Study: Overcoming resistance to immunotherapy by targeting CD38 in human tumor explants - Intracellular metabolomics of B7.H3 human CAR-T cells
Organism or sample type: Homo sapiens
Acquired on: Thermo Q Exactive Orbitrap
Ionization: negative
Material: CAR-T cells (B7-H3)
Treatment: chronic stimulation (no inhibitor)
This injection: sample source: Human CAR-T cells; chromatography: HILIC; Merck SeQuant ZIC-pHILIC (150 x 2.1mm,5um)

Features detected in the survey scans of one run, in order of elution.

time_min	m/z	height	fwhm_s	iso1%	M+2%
11.35	269.030	1.5e5	14	-	-
11.35	176.019	1.5e5	7	-	-
11.37	395.027	5.8e5	18	13	-
11.37	306.939	3.5e5	25	-	-
11.37	207.025	1.7e5	8	-	-
11.39	250.978	2.0e5	36	-	-
11.39	333.057	1.8e5	11	-	-
11.41	387.969	8.2e5	23	-	-
11.41	259.022	5.7e5	9	-	-
11.41	466.942	5.0e5	28	-	-
11.41	267.035	3.3e5	13	-	-
11.41	247.045	3.1e5	9	-	-
11.41	229.999	2.1e5	34	-	-
11.41	185.009	2.0e5	15	-	-
11.41	465.946	1.8e5	20	-	-
11.41	509.057	1.7e5	12	-	-
11.43	293.051	5.6e5	26	12	-
11.43	179.019	3.4e5	13	-	-
11.43	363.037	2.8e5	20	-	-
11.45	402.010	2.8e5	13	-	-
11.45	135.945	2.4e5	27	-	-
11.45	249.061	1.9e5	15	-	-
11.45	429.087	1.8e5	8	-	-
11.47	201.051	8.0e5	11	-	-
11.47	432.091	4.4e5	9	-	-
11.47	245.041	2.0e5	8	-	-
11.47	407.083	1.5e5	36	-	-
11.49	421.006	2.9e5	15	-	-
11.51	316.980	8.3e5	29	-	-
11.51	341.072	4.9e5	13	-	-
11.51	270.025	2.4e5	15	-	-
11.51	390.962	1.6e5	16	-	-
11.51	249.024	1.5e5	32	-	-
11.53	257.924	2.2e5	39	-	-
11.53	413.020	2.1e5	26	-	-
11.55	117.019	6.8e5	32	-	-
11.55	263.040	3.0e5	29	-	-
11.55	315.984	2.3e5	28	-	-
11.55	290.970	1.9e5	34	-	-
11.57	227.030	2.2e5	13	-	-
11.57	289.067	2.0e5	12	-	-
11.59	75.009	9.9e5	23	-	-
11.59	257.030	9.5e5	13	11	-
11.59	161.009	6.8e5	25	-	-
11.59	275.040	5.4e5	29	16	-
11.59	334.046	2.5e5	13	-	-
11.59	256.959	1.9e5	11	-	-
11.61	95.980	9.8e5	8	-	-
11.61	335.042	8.8e5	16	14	-
11.61	334.009	6.8e5	9	-	-
11.61	170.009	3.4e5	21	-	-
11.61	206.030	3.0e5	14	-	-
11.61	263.021	3.0e5	8	-	-
11.61	183.041	2.3e5	14	-	-
11.61	221.975	2.2e5	11	-	-
11.61	259.920	1.9e5	35	-	-
11.61	94.977	1.5e5	19	-	-
11.63	222.972	8.9e5	11	-	-
11.63	177.986	3.7e5	11	-	-
11.63	378.926	3.1e5	11	-	-
11.63	185.045	2.2e5	13	-	-
11.63	301.948	1.9e5	12	-	-
11.63	246.990	1.7e5	6	-	-
11.65	299.953	4.0e5	11	-	-
11.65	282.993	3.4e5	22	-	-
11.65	252.982	3.1e5	13	-	-
11.65	242.030	2.8e5	13	-	-
11.65	365.016	2.6e5	9	-	-
11.66	245.030	5.8e5	34	10	-
11.68	263.051	5.6e5	11	-	-
11.68	291.035	3.8e5	15	-	-
11.68	215.019	2.2e5	25	-	-
11.68	335.073	1.9e5	11	-	-
11.68	358.880	1.6e5	28	-	-
11.70	219.062	3.8e5	11	-	-
11.70	451.072	3.4e5	15	17	-
11.70	220.936	1.7e5	27	-	-
11.70	375.056	1.5e5	14	-	-
11.72	235.045	6.7e5	29	-	-
11.72	367.051	2.3e5	20	-	-
11.72	387.056	1.6e5	29	-	-
11.74	246.025	5.0e5	9	-	-
11.74	291.087	2.8e5	13	-	-
11.74	328.924	1.8e5	25	-	-
11.74	228.931	1.6e5	31	-	-
11.76	258.920	8.3e5	34	-	-
11.76	265.056	7.9e5	11	9	-
11.76	336.898	5.6e5	33	25	15
11.76	309.046	4.9e5	13	-	-
11.76	317.062	3.1e5	12	-	-
11.76	461.057	2.3e5	15	-	-
11.76	301.019	2.2e5	16	-	-
11.76	320.895	2.0e5	21	-	-
11.76	261.024	2.0e5	15	-	-
11.76	335.901	1.5e5	31	-	-
11.78	205.035	9.8e5	9	8	-
11.78	233.030	5.2e5	16	-	-
11.78	276.931	3.8e5	34	-	-
11.78	343.030	3.3e5	12	-	-
11.78	162.960	3.1e5	29	-	-
